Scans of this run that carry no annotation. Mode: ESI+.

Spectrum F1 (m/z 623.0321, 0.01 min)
mass_to_charge = np.array([331.9394,393.9607,413.9677,415.9639,455.9804,475.9888,477.9841,540.0030,558.0134,623.0324])
abundance = np.array([10,18,11,10,16,19,32,90,28,100])

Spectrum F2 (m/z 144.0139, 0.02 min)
mass_to_charge = np.array([70.9484,98.9645,98.9840,111.9820,112.9897,113.9916,114.9866,126.0000,127.9957,144.0131])
abundance = np.array([3,2,6,28,100,14,4,17,3,17])

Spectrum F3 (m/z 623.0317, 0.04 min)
mass_to_charge = np.array([331.9390,393.9614,413.9683,415.9651,455.9800,475.9875,477.9835,540.0029,558.0147,623.0321])
abundance = np.array([10,19,13,12,18,20,34,92,33,100])

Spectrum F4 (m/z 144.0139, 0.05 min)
mass_to_charge = np.array([80.0031,84.9647,96.9656,97.9605,111.9820,112.9897,113.9938,114.9874,126.0007,144.0141])
abundance = np.array([3,3,4,4,48,100,10,5,26,30])

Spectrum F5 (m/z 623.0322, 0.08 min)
mass_to_charge = np.array([393.9604,413.9691,415.9638,455.9811,475.9870,477.9839,540.0032,541.0059,558.0134,623.0320])
abundance = np.array([21,13,12,17,18,33,90,12,30,100])

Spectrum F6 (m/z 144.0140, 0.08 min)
mass_to_charge = np.array([96.9623,98.9842,111.9813,112.9902,113.9959,114.9872,126.0002,127.0059,138.9866,144.0143])
abundance = np.array([3,8,33,100,4,10,24,4,7,17])

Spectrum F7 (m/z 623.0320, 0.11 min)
mass_to_charge = np.array([331.9397,393.9609,413.9686,415.9647,455.9814,475.9880,477.9835,540.0030,558.0140,623.0327])
abundance = np.array([11,19,12,11,17,20,32,85,32,100])

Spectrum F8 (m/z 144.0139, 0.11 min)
mass_to_charge = np.array([60.9368,80.0014,81.0099,111.9827,112.9899,113.9951,114.9872,126.0008,144.0143])
abundance = np.array([3,2,3,32,100,4,3,24,19])

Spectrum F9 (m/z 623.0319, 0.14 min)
mass_to_charge = np.array([393.9607,413.9682,415.9645,455.9807,475.9878,477.9847,540.0029,541.0042,558.0143,623.0319])
abundance = np.array([18,14,12,17,21,33,90,11,29,100])

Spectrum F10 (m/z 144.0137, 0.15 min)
mass_to_charge = np.array([70.9473,96.9644,98.9831,111.9823,112.9896,113.9922,114.9868,126.0004,138.9822,144.0147])
abundance = np.array([6,4,4,40,100,10,5,30,6,20])

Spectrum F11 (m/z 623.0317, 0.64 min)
mass_to_charge = np.array([393.9599,413.9676,415.9642,455.9803,475.9873,477.9831,540.0026,541.0056,558.0138,623.0316])
abundance = np.array([19,13,12,17,20,35,88,10,31,100])

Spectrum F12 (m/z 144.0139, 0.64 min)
mass_to_charge = np.array([70.9468,80.0043,85.9726,111.9825,112.9896,113.9934,114.9839,126.0004,127.0044,144.0130])
abundance = np.array([4,4,4,32,100,12,4,38,4,27])

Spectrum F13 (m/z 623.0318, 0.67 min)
mass_to_charge = np.array([393.9606,413.9677,415.9647,455.9802,475.9883,477.9835,540.0026,541.0061,558.0136,623.0314])
abundance = np.array([19,13,11,18,21,35,92,11,31,100])

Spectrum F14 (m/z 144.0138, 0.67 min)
mass_to_charge = np.array([98.9847,111.9831,112.9899,113.9951,114.9858,118.0264,120.9934,125.9995,127.9956,144.0155])
abundance = np.array([6,38,100,9,5,3,3,15,3,26])

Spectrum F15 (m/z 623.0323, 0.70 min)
mass_to_charge = np.array([393.9602,413.9688,415.9648,455.9806,475.9877,477.9839,540.0033,541.0065,558.0146,623.0319])
abundance = np.array([18,11,12,15,20,33,88,11,30,100])

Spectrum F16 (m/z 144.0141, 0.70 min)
mass_to_charge = np.array([70.9468,80.0040,98.9857,111.9818,112.9894,113.9935,114.9883,125.9994,127.0016,144.0137])
abundance = np.array([6,5,4,49,100,11,6,19,5,38])

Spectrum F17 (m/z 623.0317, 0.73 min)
mass_to_charge = np.array([331.9395,393.9609,413.9684,415.9639,455.9807,475.9877,477.9844,540.0032,558.0137,623.0321])
abundance = np.array([10,17,13,13,17,19,32,89,31,100])

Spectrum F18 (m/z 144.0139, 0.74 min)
mass_to_charge = np.array([84.9666,97.9644,98.9854,111.9821,112.9904,125.9991,144.0145])
abundance = np.array([3,3,5,36,100,17,30])

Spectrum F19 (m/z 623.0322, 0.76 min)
mass_to_charge = np.array([331.9394,393.9601,413.9677,415.9645,455.9800,475.9873,477.9837,540.0029,558.0134,623.0319])
abundance = np.array([11,18,13,12,16,18,33,89,29,100])

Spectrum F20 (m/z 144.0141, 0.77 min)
mass_to_charge = np.array([80.0031,84.9662,97.9634,111.9826,112.9897,113.9920,114.9839,117.0192,126.0008,144.0133])
abundance = np.array([3,3,3,39,100,8,4,3,23,22])

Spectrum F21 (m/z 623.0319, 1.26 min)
mass_to_charge = np.array([393.9606,413.9675,415.9638,455.9807,475.9879,477.9839,540.0034,541.0054,558.0140,623.0322])
abundance = np.array([17,11,12,16,19,34,85,10,31,100])

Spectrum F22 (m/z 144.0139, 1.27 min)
mass_to_charge = np.array([81.0181,85.9742,111.9820,112.9897,113.9928,114.9862,126.0011,127.0039,144.0144])
abundance = np.array([3,4,44,100,10,6,15,3,36])

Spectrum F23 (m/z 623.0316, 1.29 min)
mass_to_charge = np.array([393.9610,413.9672,415.9636,455.9799,475.9874,477.9835,540.0025,541.0065,558.0138,623.0317])
abundance = np.array([19,12,12,16,17,33,85,11,31,100])

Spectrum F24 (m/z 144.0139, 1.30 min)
mass_to_charge = np.array([70.9469,96.9631,111.9822,112.9902,113.9950,114.9854,115.0063,121.9831,126.0005,144.0131])
abundance = np.array([5,6,25,100,4,6,3,3,19,24])

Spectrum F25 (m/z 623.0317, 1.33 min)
mass_to_charge = np.array([393.9606,413.9685,415.9628,455.9812,475.9881,477.9835,540.0019,541.0055,558.0133,623.0315])
abundance = np.array([17,12,12,17,20,33,87,11,30,100])

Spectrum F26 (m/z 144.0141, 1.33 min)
mass_to_charge = np.array([80.0027,90.9047,96.9652,111.9817,112.9896,113.9939,114.9885,121.9287,126.0006,144.0141])
abundance = np.array([5,4,7,35,100,13,6,4,35,18])

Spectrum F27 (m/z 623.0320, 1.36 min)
mass_to_charge = np.array([393.9612,413.9677,415.9638,455.9807,475.9883,477.9844,540.0033,541.0051,558.0138,623.0322])
abundance = np.array([19,12,13,17,19,33,85,10,29,100])

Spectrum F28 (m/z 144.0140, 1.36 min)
mass_to_charge = np.array([80.0035,85.9754,111.9815,112.9900,113.9971,126.0004,144.0130])
abundance = np.array([8,7,23,100,13,38,47])

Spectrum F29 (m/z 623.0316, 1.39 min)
mass_to_charge = np.array([393.9599,413.9679,415.9637,455.9804,475.9872,477.9836,540.0026,541.0068,558.0140,623.0319])
abundance = np.array([19,12,12,18,19,34,87,11,30,100])

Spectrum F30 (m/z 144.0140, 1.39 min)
mass_to_charge = np.array([85.9738,97.9621,98.9855,111.9818,112.9905,113.9927,125.9995,127.9937,144.0128])
abundance = np.array([3,3,5,24,100,9,20,4,22])

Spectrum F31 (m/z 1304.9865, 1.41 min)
mass_to_charge = np.array([683.9502,685.9529,701.9643,702.9675,703.9629,704.9474,711.9597,713.9478,726.9703,1305.0038])
abundance = np.array([7,6,100,14,41,8,13,6,6,7])

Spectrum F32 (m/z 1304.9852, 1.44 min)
mass_to_charge = np.array([622.0234,683.9561,701.9647,702.9592,703.9623,704.9666,711.9637,724.9692,726.9731])
abundance = np.array([4,6,100,14,37,4,7,5,5])

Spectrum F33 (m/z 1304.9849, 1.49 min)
mass_to_charge = np.array([681.9619,683.9558,685.9494,701.9652,702.9624,703.9640,704.9644,711.9562,724.9796,1304.9900])
abundance = np.array([9,14,6,100,21,40,8,6,12,18])

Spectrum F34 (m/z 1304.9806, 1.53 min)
mass_to_charge = np.array([681.9612,701.9634,702.9690,703.9565,704.9635,711.9641,724.9829,1304.9846])
abundance = np.array([4,100,14,32,7,14,6,7])

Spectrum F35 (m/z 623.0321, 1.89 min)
mass_to_charge = np.array([331.9396,393.9608,413.9681,415.9634,455.9820,475.9879,477.9836,540.0032,558.0140,623.0323])
abundance = np.array([11,18,12,12,16,21,34,92,31,100])

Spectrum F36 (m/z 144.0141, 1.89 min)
mass_to_charge = np.array([84.9654,85.9749,96.9639,97.9644,111.9820,112.9902,113.9956,114.9830,126.0026,144.0137])
abundance = np.array([4,4,4,4,32,100,16,5,25,19])

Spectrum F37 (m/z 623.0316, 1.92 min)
mass_to_charge = np.array([393.9609,413.9680,415.9645,455.9806,475.9881,477.9834,540.0027,541.0054,558.0137,623.0316])
abundance = np.array([20,13,13,18,22,35,91,11,30,100])

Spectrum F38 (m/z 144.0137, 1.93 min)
mass_to_charge = np.array([111.9821,112.9903,113.9966,114.9865,125.9999,127.0012,144.0144])
abundance = np.array([41,100,7,6,21,4,36])

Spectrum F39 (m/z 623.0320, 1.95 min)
mass_to_charge = np.array([331.9405,393.9610,413.9682,415.9635,455.9804,475.9881,477.9838,540.0025,558.0137,623.0322])
abundance = np.array([9,19,12,11,16,19,32,84,30,100])

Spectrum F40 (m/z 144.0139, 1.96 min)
mass_to_charge = np.array([70.9456,71.9534,80.0030,111.9820,112.9899,113.9933,114.9869,126.0012,144.0130])
abundance = np.array([6,4,9,32,100,3,5,26,17])

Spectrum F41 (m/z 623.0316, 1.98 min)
mass_to_charge = np.array([393.9606,413.9686,415.9645,455.9806,475.9883,477.9841,540.0032,541.0056,558.0148,623.0325])
abundance = np.array([17,12,12,19,20,33,90,11,30,100])

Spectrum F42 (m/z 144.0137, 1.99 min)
mass_to_charge = np.array([70.9466,111.9828,112.9900,113.9925,114.9852,126.0012,127.0006,144.0137])
abundance = np.array([4,24,100,6,3,28,5,26])

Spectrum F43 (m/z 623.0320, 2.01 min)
mass_to_charge = np.array([393.9615,413.9679,415.9646,455.9810,475.9875,477.9835,540.0025,541.0058,558.0137,623.0322])
abundance = np.array([19,12,11,17,21,33,88,10,33,100])

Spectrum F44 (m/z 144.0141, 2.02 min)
mass_to_charge = np.array([70.9476,71.9546,80.0034,96.9664,111.9821,112.9902,113.9924,114.9884,125.9998,144.0132])
abundance = np.array([4,4,4,4,24,100,5,10,28,43])

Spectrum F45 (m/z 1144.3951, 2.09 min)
mass_to_charge = np.array([145.0154,163.0297,289.0738,325.0988,326.0999,451.1471,487.1642,649.2188])
abundance = np.array([21,35,7,100,20,5,9,12])

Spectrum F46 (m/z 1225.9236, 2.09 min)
mass_to_charge = np.array([127.0020,145.0172,163.0302,289.0768,325.0979,326.1000,487.1615,488.1602,649.2203,1221.9974])
abundance = np.array([5,12,18,9,100,23,21,7,8,6])

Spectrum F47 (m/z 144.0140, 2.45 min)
mass_to_charge = np.array([80.0030,84.9661,85.9739,97.9639,111.9831,112.9909,113.9908,114.9867,125.9995,144.0146])
abundance = np.array([3,3,3,6,36,100,12,6,22,31])

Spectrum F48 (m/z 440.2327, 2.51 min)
mass_to_charge = np.array([86.0527,104.0658,124.9628,142.9725,149.0629,184.0454,185.0472,186.0493,258.0909,440.2314])
abundance = np.array([10,20,8,3,3,100,10,3,3,7])

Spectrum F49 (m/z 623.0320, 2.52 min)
mass_to_charge = np.array([393.9616,413.9673,415.9631,455.9800,475.9879,477.9825,540.0034,541.0054,558.0145,623.0323])
abundance = np.array([18,12,11,16,20,35,87,11,31,100])

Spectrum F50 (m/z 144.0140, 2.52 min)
mass_to_charge = np.array([71.9542,80.0033,111.9829,112.9905,113.9912,114.9861,118.0226,126.0000,127.0035,144.0145])
abundance = np.array([6,6,38,100,6,4,3,25,3,16])

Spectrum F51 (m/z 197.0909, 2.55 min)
mass_to_charge = np.array([91.0106,93.0274,105.0286,107.0449,119.0483,132.9213,133.0656,150.9346,161.0652,179.0784])
abundance = np.array([44,13,63,37,14,12,100,23,30,41])

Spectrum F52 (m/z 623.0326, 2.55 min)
mass_to_charge = np.array([331.9403,393.9608,415.9633,455.9813,475.9876,477.9841,540.0028,541.0053,558.0149,623.0320])
abundance = np.array([10,18,12,19,16,30,86,10,29,100])

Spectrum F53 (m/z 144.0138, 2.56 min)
mass_to_charge = np.array([80.0034,98.9836,111.9821,112.9899,113.9944,114.9848,126.0006,127.0037,144.0138])
abundance = np.array([5,5,26,100,8,3,38,4,31])

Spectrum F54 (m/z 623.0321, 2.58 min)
mass_to_charge = np.array([393.9609,413.9670,415.9641,455.9814,475.9876,477.9838,540.0027,541.0070,558.0140,623.0318])
abundance = np.array([18,12,13,16,22,32,87,10,31,100])

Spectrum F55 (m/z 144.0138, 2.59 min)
mass_to_charge = np.array([80.0047,84.9658,97.9654,98.9850,111.9817,112.9900,113.9934,114.9860,126.0007,144.0135])
abundance = np.array([6,5,3,3,44,100,4,6,42,27])

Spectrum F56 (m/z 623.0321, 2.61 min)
mass_to_charge = np.array([393.9602,413.9677,415.9636,455.9798,475.9867,477.9833,540.0028,541.0066,558.0145,623.0309])
abundance = np.array([17,12,11,17,19,34,88,11,30,100])

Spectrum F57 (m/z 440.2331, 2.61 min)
mass_to_charge = np.array([86.0521,95.0434,104.0654,105.0674,109.0631,124.9614,184.0457,185.0474,257.1542,440.2337])
abundance = np.array([4,3,17,2,3,4,100,8,7,14])

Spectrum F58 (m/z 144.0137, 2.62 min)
mass_to_charge = np.array([80.0047,98.9851,111.9817,112.9895,113.9779,113.9962,114.9870,125.9992,127.0048,144.0124])
abundance = np.array([8,7,50,100,4,7,6,20,5,33])

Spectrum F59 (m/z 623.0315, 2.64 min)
mass_to_charge = np.array([393.9594,413.9679,415.9638,455.9788,475.9879,477.9838,540.0028,541.0046,558.0137,623.0316])
abundance = np.array([18,12,11,14,19,32,85,11,30,100])

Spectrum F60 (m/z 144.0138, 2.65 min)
mass_to_charge = np.array([70.9472,85.9743,96.9657,98.9860,111.9818,112.9905,113.9922,114.9869,125.9996,144.0149])
abundance = np.array([7,4,5,5,39,100,8,12,33,37])

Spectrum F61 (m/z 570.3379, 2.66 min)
mass_to_charge = np.array([86.0504,104.0663,123.0428,124.9619,151.0422,184.0445,185.0466,199.1230,227.1079,263.1078])
abundance = np.array([6,24,8,7,5,100,13,5,7,5])

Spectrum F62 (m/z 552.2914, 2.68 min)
mass_to_charge = np.array([86.0512,104.0667,109.0601,124.9634,184.0454,185.0475,209.1009,277.1622,534.2836,552.2918])
abundance = np.array([3,15,2,4,100,8,2,1,5,16])

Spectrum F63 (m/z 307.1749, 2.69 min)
mass_to_charge = np.array([95.0067,109.0246,109.0614,110.0654,111.0424,119.0469,123.0429,133.0652,137.0614,205.0979])
abundance = np.array([7,27,100,11,9,12,7,9,9,7])

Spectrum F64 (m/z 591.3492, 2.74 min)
mass_to_charge = np.array([91.0107,105.0291,117.0309,184.0453,191.0576,233.1102,234.1140,278.1722,279.1755,280.1797])
abundance = np.array([1,1,3,8,2,14,3,100,22,2])

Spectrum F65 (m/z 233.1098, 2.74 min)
mass_to_charge = np.array([105.0290,117.0311,191.0594,192.0657,203.0587,204.0672,205.0747,217.0771,218.0849,233.1106])
abundance = np.array([31,37,87,32,74,61,35,44,100,47])

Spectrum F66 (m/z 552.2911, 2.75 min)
mass_to_charge = np.array([104.0656,124.9655,184.0445,185.0472,185.0676,233.1079,278.1722,279.1745,550.3132,552.2933])
abundance = np.array([15,4,100,7,5,10,36,6,4,6])

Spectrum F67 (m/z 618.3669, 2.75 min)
mass_to_charge = np.array([184.0455,278.1726,279.1757,393.9609,413.9672,455.9808,475.9887,477.9835,540.0029,558.0134])
abundance = np.array([10,100,22,19,11,14,16,32,87,32])

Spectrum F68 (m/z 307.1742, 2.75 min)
mass_to_charge = np.array([81.0234,109.0241,109.0614,119.0467,123.0430,133.0625,135.0464,137.0242,145.0664,179.0778])
abundance = np.array([7,22,100,8,7,10,9,15,9,7])

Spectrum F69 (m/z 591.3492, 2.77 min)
mass_to_charge = np.array([91.0107,105.0288,117.0313,184.0454,191.0587,233.1103,234.1135,278.1724,279.1758,280.1802])
abundance = np.array([1,2,2,3,2,16,3,100,20,2])

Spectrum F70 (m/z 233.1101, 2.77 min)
mass_to_charge = np.array([91.0102,117.0316,155.0531,191.0577,203.0595,204.0668,205.0748,217.0767,218.0853,233.1098])
abundance = np.array([46,35,40,76,100,58,52,44,77,38])

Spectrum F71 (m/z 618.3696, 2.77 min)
mass_to_charge = np.array([233.1100,278.1725,279.1756,393.9615,415.9642,455.9810,475.9893,477.9840,540.0033,558.0143])
abundance = np.array([13,100,24,8,7,8,10,15,47,14])

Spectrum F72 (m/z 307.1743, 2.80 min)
mass_to_charge = np.array([81.0247,83.0405,107.0446,109.0251,109.0610,110.0651,119.0469,127.0754,137.0256,137.0606])
abundance = np.array([8,3,3,20,100,9,4,4,11,5])

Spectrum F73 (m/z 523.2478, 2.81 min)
mass_to_charge = np.array([184.0446,249.1649,275.0554,277.1653,331.0875,361.1842,401.1704,481.1984,521.2336,523.2479])
abundance = np.array([9,2,1,2,3,2,2,2,3,100])

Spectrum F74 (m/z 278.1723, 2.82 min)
mass_to_charge = np.array([91.0105,105.0292,117.0308,155.0531,179.0565,191.0576,204.0669,205.0754,218.0847,233.1101])
abundance = np.array([47,55,65,38,35,100,38,51,61,69])

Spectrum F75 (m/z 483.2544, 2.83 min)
mass_to_charge = np.array([131.0494,133.0656,145.0676,147.0831,187.1207,201.1385,211.1240,229.1360,231.1512,321.1909])
abundance = np.array([72,47,100,28,33,34,53,56,34,31])

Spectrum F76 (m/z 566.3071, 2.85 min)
mass_to_charge = np.array([86.0515,104.0660,124.9632,184.0451,185.0490,258.0906,277.1628,534.2795,548.2946,566.3063])
abundance = np.array([3,22,5,100,6,2,2,4,3,22])

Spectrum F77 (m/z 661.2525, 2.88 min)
mass_to_charge = np.array([559.2159,560.2189,561.2196,587.2103,588.2137,619.2404,620.2422,621.2415,622.2418,661.2521])
abundance = np.array([19,8,5,7,5,100,55,25,7,28])

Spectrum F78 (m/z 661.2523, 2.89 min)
mass_to_charge = np.array([559.2173,560.2185,561.2165,587.2131,588.2144,619.2402,620.2421,621.2416,622.2432,661.2519])
abundance = np.array([22,9,4,9,5,100,53,25,6,26])

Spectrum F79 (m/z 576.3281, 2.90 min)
mass_to_charge = np.array([104.0659,124.9623,184.0453,185.0474,258.0901,319.2147,393.2541,517.2535,518.2562,576.3278])
abundance = np.array([23,5,100,5,4,5,12,22,7,12])

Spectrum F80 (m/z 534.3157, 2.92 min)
mass_to_charge = np.array([86.0514,104.0663,124.9630,184.0454,185.0496,258.0868,498.2917,514.2898,516.3051,517.3080])
abundance = np.array([4,19,5,100,6,2,2,2,12,3])

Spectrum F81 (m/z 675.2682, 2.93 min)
mass_to_charge = np.array([497.1774,557.1996,643.2409,644.2477,645.2508,646.2503,657.2582,658.2594,659.2584,675.2682])
abundance = np.array([2,2,12,23,14,6,13,8,4,100])

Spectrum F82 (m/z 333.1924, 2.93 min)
mass_to_charge = np.array([91.0116,105.0288,107.0447,109.0613,110.0638,117.0313,127.0757,133.0650,135.0454,163.0448])
abundance = np.array([9,7,14,100,11,8,9,8,44,15])

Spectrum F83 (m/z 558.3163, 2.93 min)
mass_to_charge = np.array([86.0515,104.0662,124.9636,184.0453,185.0491,186.0492,258.0902,522.2958,540.3043,541.3107])
abundance = np.array([4,19,5,100,5,2,2,1,11,4])

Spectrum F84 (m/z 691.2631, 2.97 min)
mass_to_charge = np.array([119.0472,149.0637,184.0452,600.2254,615.2423,659.2339,660.2393,661.2371,662.2529,691.2647])
abundance = np.array([5,7,28,6,9,32,21,14,6,100])

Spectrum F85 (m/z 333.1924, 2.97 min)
mass_to_charge = np.array([91.0116,105.0282,107.0454,109.0611,119.0477,121.0263,129.0344,135.0446,145.0670,163.0450])
abundance = np.array([14,13,38,100,16,18,15,46,13,34])

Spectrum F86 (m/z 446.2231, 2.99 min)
mass_to_charge = np.array([91.0102,93.0266,105.0283,107.0456,131.0490,133.0652,171.0856,274.1985,305.1958,306.1998])
abundance = np.array([12,8,17,8,8,18,9,22,100,18])

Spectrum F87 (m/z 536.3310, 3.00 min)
mass_to_charge = np.array([86.0517,104.0663,124.9626,184.0452,185.0481,258.0912,516.3043,518.3212,519.3255,534.3138])
abundance = np.array([3,20,5,100,7,3,2,16,3,3])

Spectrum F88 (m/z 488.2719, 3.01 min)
mass_to_charge = np.array([86.0516,104.0660,105.0698,124.9625,184.0452,185.0488,258.0902,305.1956,470.2611,488.2718])
abundance = np.array([7,25,2,10,100,6,1,2,3,6])

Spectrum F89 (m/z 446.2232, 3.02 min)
mass_to_charge = np.array([81.0237,105.0285,107.0464,109.0616,119.0468,135.0814,184.0448,305.1977,306.2004,307.2106])
abundance = np.array([8,8,10,20,10,14,10,25,8,100])

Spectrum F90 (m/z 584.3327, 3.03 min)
mass_to_charge = np.array([86.0514,104.0658,105.0684,124.9634,184.0456,185.0481,297.1071,566.3227,567.3254,582.3185])
abundance = np.array([4,16,2,3,100,5,6,12,4,2])

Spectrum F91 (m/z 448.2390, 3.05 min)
mass_to_charge = np.array([93.0263,95.0431,107.0454,119.0470,133.0650,135.0812,184.0456,276.2142,307.2113,308.2141])
abundance = np.array([12,10,7,8,8,10,11,11,100,23])

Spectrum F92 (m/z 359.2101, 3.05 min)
mass_to_charge = np.array([91.0105,105.0291,109.0612,110.0651,128.0261,133.0652,143.0504,146.0381,161.0644,189.0627])
abundance = np.array([5,14,100,7,6,23,16,9,23,9])

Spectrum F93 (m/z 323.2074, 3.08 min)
mass_to_charge = np.array([91.0105,105.0291,121.0633,131.0495,133.0656,135.0815,145.0675,147.0832,213.1394,231.1523])
abundance = np.array([57,75,68,55,100,51,57,100,56,50])

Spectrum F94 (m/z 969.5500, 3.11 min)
mass_to_charge = np.array([121.0634,133.0655,135.0815,147.0835,203.1541,213.1392,214.1428,231.1520,232.1553,323.2075])
abundance = np.array([15,40,15,40,17,79,14,100,18,52])

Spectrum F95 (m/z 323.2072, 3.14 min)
mass_to_charge = np.array([91.0105,93.0272,105.0287,119.0483,121.0634,131.0501,133.0658,135.0812,145.0679,147.0835])
abundance = np.array([58,53,51,55,62,48,100,75,77,78])

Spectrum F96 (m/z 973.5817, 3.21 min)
mass_to_charge = np.array([135.0817,149.0995,184.0456,205.1699,215.1553,233.1675,234.1715,307.2105,325.2237,518.3190])
abundance = np.array([22,23,19,16,68,100,18,11,44,11])

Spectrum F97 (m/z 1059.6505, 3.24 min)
mass_to_charge = np.array([104.0662,184.0455,500.3092,518.3209,519.3236,524.3108,542.3216,543.3251,544.3290,1059.6509])
abundance = np.array([28,59,6,100,30,6,99,32,6,13])

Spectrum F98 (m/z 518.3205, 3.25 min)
mass_to_charge = np.array([86.0519,104.0662,124.9627,146.9483,184.0455,185.0492,311.2433,457.2268,458.2299,518.3204])
abundance = np.array([7,30,7,7,100,6,6,30,7,9])

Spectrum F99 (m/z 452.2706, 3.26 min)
mass_to_charge = np.array([95.0426,97.0588,98.9421,135.0818,154.9783,172.9892,280.2457,281.2495,311.2429,312.2460])
abundance = np.array([3,4,3,4,6,3,17,4,100,21])

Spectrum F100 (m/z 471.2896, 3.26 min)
mass_to_charge = np.array([84.9838,95.0427,96.9860,109.0612,127.0023,135.0823,147.0833,184.0450,235.1833,309.2276])
abundance = np.array([51,76,46,47,66,53,47,47,65,100])

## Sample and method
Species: Pseudo-nitzschia multistriata
Instrument: impact HD
Material: cells (endometabolome)
Title: Pseudo-nitzschia multistriata
